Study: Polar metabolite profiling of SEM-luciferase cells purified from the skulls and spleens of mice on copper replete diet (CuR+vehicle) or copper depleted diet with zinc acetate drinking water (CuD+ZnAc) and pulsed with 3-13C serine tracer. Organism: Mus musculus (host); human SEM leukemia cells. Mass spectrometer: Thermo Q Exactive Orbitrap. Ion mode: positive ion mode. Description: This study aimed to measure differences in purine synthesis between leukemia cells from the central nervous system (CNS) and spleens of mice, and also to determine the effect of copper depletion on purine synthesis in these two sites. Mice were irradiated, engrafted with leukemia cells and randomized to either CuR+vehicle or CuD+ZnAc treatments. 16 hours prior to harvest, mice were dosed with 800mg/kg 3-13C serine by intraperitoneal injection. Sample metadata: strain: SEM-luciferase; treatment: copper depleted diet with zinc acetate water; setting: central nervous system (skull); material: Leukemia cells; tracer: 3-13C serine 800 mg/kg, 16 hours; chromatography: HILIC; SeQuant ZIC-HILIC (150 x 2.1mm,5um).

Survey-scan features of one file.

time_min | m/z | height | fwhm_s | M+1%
4.94 | 199.107 | 1.4e6 | 22 | -
4.96 | 188.070 | 3.5e7 | 22 | 11
4.96 | 133.031 | 2.5e7 | 21 | 7
4.98 | 156.071 | 1.2e7 | 22 | -
4.98 | 146.059 | 1.6e6 | 23 | 12
5.00 | 151.061 | 7.5e6 | 23 | -
5.06 | 120.065 | 9.5e6 | 8 | -
5.13 | 132.102 | 4.4e6 | 8 | -
5.15 | 74.096 | 3.1e6 | 6 | -
5.17 | 120.065 | 1.1e7 | 8 | -
5.27 | 74.096 | 3.1e6 | 6 | -
5.31 | 120.065 | 1.3e7 | 16 | 5
5.36 | 130.158 | 2.5e7 | 24 | 8
5.36 | 102.055 | 1.3e7 | 35 | -
5.48 | 148.096 | 3.6e6 | 20 | 6
5.56 | 130.086 | 6.1e6 | 20 | -
5.56 | 104.070 | 2.4e6 | 20 | 5
5.61 | 119.089 | 4.8e6 | 6 | -
5.69 | 124.086 | 1.6e6 | 39 | 9
5.77 | 836.886 | 1.7e6 | 28 | 38
5.79 | 72.081 | 6.4e6 | 21 | 6
5.79 | 124.099 | 2.7e6 | 25 | -
5.81 | 178.122 | 2.6e6 | 47 | 13
5.88 | 241.150 | 3.8e6 | 22 | 16
5.90 | 165.050 | 2.9e6 | 25 | 5
5.92 | 102.127 | 8.9e6 | 15 | 7
5.94 | 176.139 | 5.0e6 | 17 | 9
5.96 | 122.084 | 9.7e6 | 9 | -
5.96 | 119.089 | 5.5e6 | 20 | -
6.02 | 158.153 | 6.4e6 | 25 | -
6.02 | 228.083 | 4.2e6 | 7 | 9
6.02 | 116.066 | 2.8e6 | 12 | -
6.02 | 116.074 | 2.2e6 | 25 | -
6.11 | 230.182 | 7.2e6 | 26 | -
6.11 | 136.075 | 3.2e6 | 5 | -
6.15 | 537.970 | 3.7e6 | 14 | 23
6.15 | 194.047 | 1.9e6 | 14 | -
6.15 | 786.132 | 1.5e6 | 15 | 36
6.15 | 139.050 | 1.5e6 | 15 | -
6.15 | 155.010 | 1.4e6 | 15 | -
6.17 | 116.070 | 3.7e8 | 26 | 6
6.17 | 122.084 | 1.1e7 | 18 | -
6.17 | 70.065 | 7.4e6 | 28 | -
6.17 | 120.065 | 5.6e6 | 22 | 6
6.17 | 478.145 | 2.4e6 | 15 | 54
6.17 | 102.054 | 2.3e6 | 22 | -
6.19 | 378.120 | 1.4e7 | 16 | 19
6.19 | 74.096 | 4.6e6 | 14 | -
6.21 | 321.115 | 2.8e6 | 18 | -
6.23 | 170.092 | 4.1e7 | 14 | 8
6.23 | 117.074 | 1.6e7 | 5 | -
6.23 | 145.099 | 3.3e6 | 7 | -
6.23 | 229.150 | 1.9e6 | 24 | 15
6.23 | 90.091 | 1.9e6 | 14 | -
6.25 | 263.068 | 8.0e7 | 18 | 11
6.25 | 245.059 | 2.5e7 | 18 | 11
6.25 | 119.049 | 5.4e6 | 7 | -
6.25 | 83.060 | 1.7e6 | 323 | -
6.26 | 285.048 | 1.1e7 | 17 | 12
6.26 | 115.039 | 3.4e6 | 20 | 7
6.28 | 182.080 | 1.1e8 | 15 | 10
6.28 | 165.054 | 2.7e7 | 9 | 10
6.28 | 136.075 | 2.5e7 | 15 | 9
6.28 | 192.108 | 1.9e7 | 15 | -
6.28 | 123.044 | 1.0e7 | 15 | 8
6.28 | 147.043 | 5.5e6 | 10 | 9
6.28 | 228.083 | 4.6e6 | 5 | -
6.28 | 111.091 | 2.2e6 | 107 | 9
6.28 | 188.100 | 1.8e6 | 15 | -
6.28 | 191.104 | 1.7e6 | 14 | -
6.28 | 118.065 | 1.6e6 | 11 | -
6.30 | 119.049 | 5.9e6 | 9 | 9
6.30 | 145.099 | 4.5e6 | 8 | -
6.30 | 174.084 | 3.8e6 | 16 | -
6.30 | 444.124 | 3.4e6 | 13 | 25
6.36 | 147.043 | 3.7e6 | 6 | -
6.40 | 162.117 | 1.5e6 | 20 | -
6.42 | 88.112 | 6.0e6 | 18 | -
6.46 | 162.106 | 2.2e6 | 11 | -
6.49 | 162.112 | 3.1e8 | 22 | 8
6.49 | 146.117 | 6.5e7 | 22 | 8
6.49 | 160.133 | 1.7e6 | 25 | -
6.51 | 88.112 | 7.9e6 | 6 | -
6.57 | 130.158 | 4.5e6 | 10 | -
6.59 | 385.109 | 6.9e6 | 18 | 20
6.67 | 88.112 | 8.4e6 | 24 | 6
6.67 | 647.424 | 6.7e6 | 84 | 45
6.67 | 175.107 | 5.2e6 | 18 | 7
6.67 | 113.107 | 2.5e6 | 122 | -
6.67 | 721.473 | 2.0e6 | 149 | -
6.69 | 444.354 | 2.6e6 | 104 | -
6.69 | 280.127 | 1.9e6 | 86 | -
6.69 | 457.278 | 1.5e6 | 121 | 25
6.71 | 74.096 | 5.0e6 | 14 | -
6.74 | 166.052 | 1.2e7 | 9 | 6
6.80 | 74.096 | 5.1e6 | 38 | -
6.84 | 104.070 | 4.9e6 | 20 | 5
6.84 | 276.135 | 4.2e6 | 33 | 13
6.92 | 247.052 | 4.0e7 | 32 | 6
6.92 | 318.991 | 2.0e7 | 21 | 11
6.92 | 269.032 | 1.1e7 | 31 | 7
6.92 | 322.998 | 5.7e6 | 22 | 8
6.95 | 173.020 | 2.4e6 | 31 | -
6.97 | 192.049 | 1.4e7 | 28 | 8
6.97 | 122.081 | 3.5e6 | 18 | 4
7.19 | 292.000 | 4.6e6 | 36 | 8
7.22 | 130.158 | 7.6e6 | 63 | -
7.24 | 247.134 | 1.9e6 | 18 | -
7.26 | 332.061 | 1.5e6 | 15 | -
7.30 | 148.096 | 2.7e6 | 21 | 9
7.30 | 205.066 | 2.0e6 | 11 | -
7.36 | 232.038 | 2.1e6 | 13 | -
7.38 | 191.102 | 3.4e6 | 19 | -
7.40 | 212.093 | 1.9e7 | 29 | 8
7.40 | 248.107 | 1.5e6 | 10 | -
7.42 | 174.039 | 6.1e6 | 17 | 7
7.42 | 323.050 | 1.6e6 | 11 | 17
7.43 | 338.327 | 1.0e7 | 15 | 24
7.43 | 177.043 | 2.9e6 | 25 | -
7.43 | 707.042 | 1.9e6 | 24 | -
7.45 | 102.054 | 5.4e6 | 11 | -
7.45 | 73.076 | 1.6e6 | 13 | -
7.47 | 116.070 | 7.9e6 | 16 | -
7.47 | 274.084 | 3.3e6 | 17 | 15
7.49 | 719.024 | 3.9e6 | 24 | -
7.49 | 189.086 | 2.1e6 | 15 | -
7.49 | 236.085 | 1.9e6 | 16 | -
7.49 | 442.034 | 1.8e6 | 24 | -
7.51 | 298.077 | 8.2e6 | 10 | 15
7.51 | 285.037 | 2.8e6 | 25 | -
7.51 | 342.028 | 2.8e6 | 25 | -
7.51 | 179.040 | 2.5e6 | 26 | -
7.51 | 283.040 | 1.7e6 | 24 | -
7.51 | 721.021 | 1.6e6 | 25 | -
7.53 | 235.088 | 3.0e8 | 15 | 9
7.53 | 713.033 | 1.9e7 | 24 | 9
7.53 | 257.056 | 1.7e7 | 13 | -
7.53 | 711.036 | 1.6e7 | 24 | 12
7.53 | 90.055 | 9.4e6 | 6 | -
7.53 | 444.030 | 4.4e6 | 24 | -
7.53 | 448.024 | 3.5e6 | 23 | -
7.53 | 217.079 | 2.8e6 | 15 | 16
7.53 | 258.056 | 2.6e6 | 13 | 17
7.53 | 259.052 | 2.3e6 | 13 | -
7.53 | 393.030 | 2.2e6 | 25 | -
7.53 | 316.085 | 1.8e6 | 11 | 29
7.55 | 102.054 | 7.6e6 | 6 | -
7.55 | 340.031 | 7.0e6 | 25 | -
7.55 | 160.060 | 3.4e6 | 15 | -
7.55 | 497.029 | 3.1e6 | 22 | -
7.55 | 403.061 | 2.2e6 | 9 | 23
7.57 | 338.036 | 8.1e6 | 25 | -
7.57 | 86.060 | 1.4e6 | 18 | -
7.57 | 503.020 | 1.4e6 | 22 | -
7.59 | 717.027 | 8.7e6 | 24 | -
7.59 | 446.027 | 5.2e6 | 23 | -
7.59 | 336.039 | 4.3e6 | 25 | -
7.59 | 132.071 | 4.1e6 | 9 | -
7.59 | 501.023 | 2.8e6 | 23 | -
7.59 | 391.033 | 2.4e6 | 23 | -
7.59 | 310.101 | 2.1e6 | 15 | -
7.59 | 287.034 | 1.7e6 | 24 | -
7.61 | 709.039 | 8.6e6 | 24 | -
7.61 | 412.094 | 4.3e6 | 10 | 14
7.61 | 499.026 | 3.5e6 | 24 | -
7.61 | 450.021 | 1.4e6 | 24 | -
7.63 | 132.065 | 3.8e7 | 17 | 6
7.63 | 102.054 | 1.4e7 | 5 | -
7.63 | 158.153 | 2.0e6 | 31 | -
7.63 | 376.101 | 1.4e6 | 14 | -
7.64 | 134.080 | 3.5e6 | 18 | -
7.64 | 716.028 | 1.6e6 | 21 | -
7.66 | 133.079 | 3.4e7 | 11 | 2
7.66 | 74.060 | 8.7e6 | 16 | -
7.66 | 132.069 | 1.8e6 | 10 | -
7.66 | 258.211 | 1.4e6 | 16 | -
7.68 | 120.065 | 9.8e7 | 15 | 5
7.68 | 165.087 | 1.8e7 | 14 | -
7.68 | 110.071 | 1.3e7 | 13 | 9
7.68 | 441.137 | 1.1e7 | 15 | 22
7.68 | 258.091 | 6.8e6 | 13 | -
7.68 | 114.066 | 6.7e6 | 17 | -
7.68 | 102.127 | 4.8e6 | 19 | -
7.68 | 125.075 | 2.7e6 | 17 | -
7.68 | 257.991 | 2.3e6 | 11 | -
7.68 | 258.080 | 1.9e6 | 18 | -
7.68 | 263.138 | 1.8e6 | 14 | -
7.70 | 132.076 | 7.3e8 | 18 | 0
7.70 | 156.076 | 1.2e8 | 15 | 7
7.70 | 102.054 | 1.6e7 | 9 | 5
7.70 | 124.999 | 5.2e6 | 14 | -
7.70 | 362.067 | 4.1e6 | 15 | 15
7.70 | 118.079 | 3.1e6 | 15 | -
7.72 | 258.102 | 1.6e9 | 14 | 9
7.72 | 104.106 | 1.3e7 | 10 | -
7.72 | 389.160 | 9.4e6 | 9 | 15
7.72 | 133.073 | 8.8e6 | 18 | 6
7.72 | 184.072 | 8.7e6 | 14 | 7
7.72 | 74.096 | 7.9e6 | 24 | -
7.72 | 336.075 | 6.1e6 | 29 | -
7.72 | 259.100 | 4.5e6 | 17 | -
7.72 | 515.179 | 3.3e6 | 10 | 22
7.72 | 262.095 | 1.7e6 | 17 | 22
7.74 | 90.055 | 5.8e7 | 7 | -
7.74 | 129.065 | 3.6e6 | 19 | -
7.74 | 190.129 | 1.4e6 | 15 | -
7.76 | 316.149 | 2.5e6 | 11 | -
7.78 | 280.082 | 7.5e6 | 18 | -
7.80 | 91.058 | 3.1e6 | 9 | -
7.82 | 141.998 | 1.9e6 | 16 | -
7.83 | 666.097 | 5.5e6 | 15 | 31
7.83 | 284.097 | 3.1e6 | 16 | 13
7.85 | 90.055 | 1.1e8 | 16 | 3
7.85 | 118.086 | 1.4e7 | 19 | -
7.87 | 355.051 | 9.8e6 | 25 | -
7.87 | 74.096 | 8.6e6 | 6 | -
7.87 | 665.130 | 1.8e6 | 17 | 26
7.87 | 444.353 | 1.7e6 | 22 | 39
7.91 | 104.106 | 7.2e7 | 7 | -
7.91 | 102.055 | 6.4e6 | 15 | -
7.91 | 130.049 | 4.3e6 | 7 | -
7.95 | 356.055 | 1.6e6 | 26 | -
7.97 | 74.096 | 7.8e6 | 17 | -
7.99 | 370.033 | 7.0e6 | 9 | 16
8.03 | 170.057 | 3.0e6 | 18 | -
8.03 | 695.099 | 2.6e6 | 8 | 39
8.05 | 348.054 | 1.5e8 | 15 | 16
8.05 | 376.109 | 8.1e6 | 19 | 17
8.05 | 123.055 | 7.1e6 | 6 | -
8.05 | 136.061 | 6.9e6 | 9 | -
8.05 | 495.037 | 1.6e6 | 7 | -
8.06 | 128.017 | 8.5e6 | 5 | -
8.06 | 215.068 | 3.1e6 | 10 | -
8.08 | 104.107 | 1.8e8 | 19 | 6
8.10 | 84.044 | 1.3e7 | 6 | -
8.10 | 167.048 | 7.5e6 | 6 | -
8.10 | 598.065 | 2.5e6 | 10 | 27
8.10 | 126.015 | 1.7e6 | 16 | -
8.10 | 147.068 | 1.6e6 | 19 | -
8.12 | 723.081 | 2.0e6 | 9 | 31
8.12 | 708.098 | 2.0e6 | 11 | 31
8.14 | 664.082 | 3.9e7 | 14 | 29
8.14 | 789.099 | 4.2e6 | 11 | 45
8.14 | 914.118 | 3.0e6 | 8 | 33
8.14 | 458.074 | 2.4e6 | 21 | 15
8.14 | 583.081 | 1.7e6 | 15 | -
8.16 | 126.021 | 4.4e8 | 18 | 0
8.16 | 251.030 | 7.6e7 | 15 | 5
8.16 | 626.046 | 1.5e7 | 9 | 22
8.16 | 123.055 | 1.4e7 | 7 | 7
8.16 | 127.025 | 1.0e7 | 19 | -
8.16 | 148.003 | 8.1e6 | 29 | -
8.16 | 523.014 | 6.2e6 | 13 | 11
8.16 | 398.011 | 6.1e6 | 15 | 10
8.16 | 751.063 | 5.8e6 | 9 | 24
8.16 | 108.011 | 5.2e6 | 16 | -
8.16 | 582.557 | 3.7e6 | 9 | 46
8.16 | 645.064 | 3.2e6 | 10 | 66
8.16 | 876.081 | 2.4e6 | 8 | 25
8.16 | 707.572 | 2.1e6 | 8 | 48
8.16 | 770.081 | 1.9e6 | 9 | 56
8.16 | 127.018 | 1.5e6 | 19 | -
8.18 | 501.036 | 2.8e7 | 10 | 11
8.18 | 376.032 | 1.6e7 | 11 | 8
8.18 | 167.048 | 8.8e6 | 15 | 6
8.18 | 773.045 | 4.4e6 | 10 | 22
8.18 | 102.054 | 4.2e6 | 24 | -
8.18 | 552.049 | 3.5e6 | 14 | 22
8.18 | 127.021 | 3.4e6 | 18 | -
8.18 | 143.048 | 3.0e6 | 21 | -
8.18 | 518.059 | 2.7e6 | 9 | 13
8.18 | 273.010 | 2.4e6 | 18 | -
8.18 | 449.025 | 1.4e6 | 19 | -
8.20 | 84.044 | 1.5e7 | 6 | -
8.22 | 101.070 | 4.8e6 | 15 | -
8.22 | 148.073 | 3.0e6 | 22 | -
8.22 | 147.082 | 2.4e6 | 22 | -
8.22 | 387.016 | 1.5e6 | 13 | 38
8.24 | 147.081 | 2.0e6 | 22 | -
8.24 | 130.044 | 1.6e6 | 10 | -
8.25 | 147.070 | 2.6e6 | 16 | -
8.27 | 144.982 | 2.0e6 | 27 | -
8.29 | 147.076 | 3.6e8 | 23 | 6
8.29 | 130.045 | 1.6e6 | 17 | -
8.33 | 335.077 | 2.6e6 | 53 | -
8.35 | 104.106 | 1.6e8 | 18 | -
8.35 | 473.090 | 1.1e7 | 11 | 16
8.35 | 194.065 | 2.6e6 | 23 | -
8.35 | 177.086 | 2.5e6 | 23 | -
8.37 | 204.042 | 2.2e6 | 79 | -
8.37 | 147.070 | 2.1e6 | 24 | -
8.41 | 333.072 | 1.7e8 | 53 | 13
8.41 | 90.055 | 1.4e7 | 8 | -
8.41 | 177.038 | 1.2e7 | 23 | -
8.41 | 368.063 | 7.6e6 | 10 | -
8.41 | 361.040 | 3.3e6 | 17 | 14
8.41 | 217.079 | 3.0e6 | 11 | 12
8.41 | 141.018 | 2.5e6 | 24 | -
8.41 | 87.055 | 2.0e6 | 5 | -
8.41 | 361.166 | 1.4e6 | 16 | 22
8.45 | 128.017 | 1.0e7 | 15 | 12
8.46 | 133.060 | 3.9e7 | 9 | 5
8.46 | 87.055 | 3.1e6 | 6 | -
8.46 | 116.034 | 2.5e6 | 9 | -
8.48 | 134.044 | 7.9e6 | 9 | 7
8.48 | 88.039 | 3.9e6 | 8 | -
8.48 | 537.007 | 2.6e6 | 35 | -
8.48 | 326.094 | 2.2e6 | 9 | 14
8.48 | 416.045 | 2.0e6 | 16 | 26
8.48 | 290.077 | 1.4e6 | 9 | -
8.48 | 104.070 | 1.4e6 | 17 | -
8.50 | 346.004 | 1.4e6 | 11 | -
8.52 | 293.088 | 9.7e7 | 7 | 11
8.52 | 375.022 | 3.7e6 | 17 | 16
8.52 | 102.127 | 3.6e6 | 14 | -
8.52 | 160.060 | 2.2e6 | 9 | -
8.56 | 252.102 | 2.8e6 | 9 | -
8.58 | 491.070 | 6.7e6 | 10 | 28
8.58 | 148.052 | 5.9e6 | 10 | -
8.58 | 440.056 | 5.7e6 | 11 | 28
8.58 | 355.051 | 3.6e6 | 25 | 16
8.58 | 507.044 | 3.2e6 | 11 | 24
8.58 | 148.051 | 2.7e6 | 10 | -
8.58 | 273.067 | 1.6e6 | 8 | -
8.58 | 130.053 | 1.5e6 | 14 | -
8.60 | 315.068 | 1.5e7 | 15 | -
8.60 | 148.066 | 7.9e6 | 14 | -
8.60 | 227.111 | 4.0e6 | 13 | 14
8.60 | 337.035 | 3.5e6 | 15 | 22
8.60 | 148.011 | 2.5e6 | 15 | -
8.60 | 148.048 | 1.4e6 | 13 | -
8.62 | 130.049 | 2.6e8 | 15 | 6
8.62 | 171.076 | 9.2e6 | 43 | -
8.62 | 317.068 | 3.1e6 | 11 | 22
8.62 | 587.101 | 2.2e6 | 8 | 40
8.62 | 85.028 | 1.4e6 | 13 | -
8.64 | 148.060 | 1.2e9 | 14 | 6
8.64 | 102.054 | 4.8e7 | 14 | 4
8.64 | 149.057 | 5.4e6 | 13 | -
8.64 | 647.112 | 2.4e6 | 14 | 38
8.66 | 315.055 | 6.8e7 | 15 | 20
8.66 | 84.044 | 5.4e7 | 16 | 5
8.66 | 462.094 | 4.1e7 | 10 | 27
8.66 | 478.068 | 6.9e6 | 10 | 23
8.66 | 629.093 | 3.7e6 | 10 | 54
8.66 | 154.073 | 3.7e6 | 15 | -
8.66 | 184.062 | 3.5e6 | 17 | -
8.66 | 131.033 | 2.8e6 | 14 | -
8.66 | 484.073 | 2.1e6 | 10 | -
8.66 | 130.054 | 1.9e6 | 15 | -
8.66 | 623.114 | 1.7e6 | 10 | 37
8.66 | 812.162 | 1.7e6 | 9 | 59
8.66 | 130.044 | 1.6e6 | 15 | -
8.66 | 316.070 | 1.6e6 | 14 | -
8.67 | 498.103 | 2.4e7 | 10 | 32
8.67 | 131.053 | 1.3e7 | 8 | 16
8.67 | 514.077 | 2.8e6 | 11 | -
8.67 | 520.081 | 2.8e6 | 11 | 24
8.69 | 76.039 | 7.8e6 | 14 | -
8.69 | 331.031 | 3.5e6 | 16 | 12
8.69 | 148.013 | 1.8e6 | 15 | -
8.71 | 148.065 | 5.9e6 | 9 | -
8.71 | 184.080 | 5.5e6 | 14 | -
8.71 | 681.165 | 3.0e6 | 9 | 48
8.71 | 149.065 | 1.7e6 | 7 | -
8.73 | 713.155 | 1.5e6 | 10 | 39
8.75 | 184.072 | 1.1e9 | 17 | 5
8.75 | 206.053 | 1.5e7 | 18 | 5
8.75 | 124.999 | 4.9e6 | 18 | -
8.75 | 530.089 | 4.8e6 | 11 | 30
8.75 | 185.070 | 3.7e6 | 18 | -
8.75 | 387.120 | 3.5e6 | 17 | -
8.75 | 167.153 | 1.7e6 | 196 | -
8.77 | 421.088 | 2.2e6 | 10 | -
8.79 | 367.120 | 6.7e7 | 13 | 12
8.79 | 216.060 | 4.9e7 | 14 | 7
8.79 | 399.107 | 1.0e7 | 11 | 12
8.79 | 238.040 | 4.4e6 | 15 | -
8.79 | 198.052 | 4.4e6 | 13 | -
8.79 | 431.093 | 2.9e6 | 9 | -
8.79 | 184.139 | 1.9e6 | 17 | -
8.79 | 389.102 | 1.4e6 | 15 | -
8.81 | 262.043 | 7.4e6 | 49 | 6
8.81 | 106.049 | 6.9e6 | 17 | -
8.81 | 184.066 | 6.6e6 | 15 | -
8.81 | 516.119 | 2.9e6 | 18 | -
8.81 | 148.055 | 2.7e6 | 5 | -
8.85 | 134.044 | 2.8e7 | 6 | 5
8.85 | 184.084 | 2.5e6 | 17 | -
8.85 | 242.122 | 2.3e6 | 16 | -
8.87 | 162.075 | 1.6e7 | 14 | 7
8.88 | 399.122 | 2.5e7 | 17 | 24
8.88 | 144.065 | 6.2e6 | 15 | 7
8.88 | 88.039 | 4.8e6 | 13 | -
8.88 | 198.084 | 3.9e6 | 15 | -
8.88 | 177.099 | 1.6e6 | 17 | -
8.90 | 176.102 | 1.4e8 | 16 | 7
8.90 | 159.076 | 1.2e8 | 16 | 7
8.90 | 688.101 | 2.3e7 | 14 | 29
8.90 | 113.070 | 7.6e6 | 16 | 6
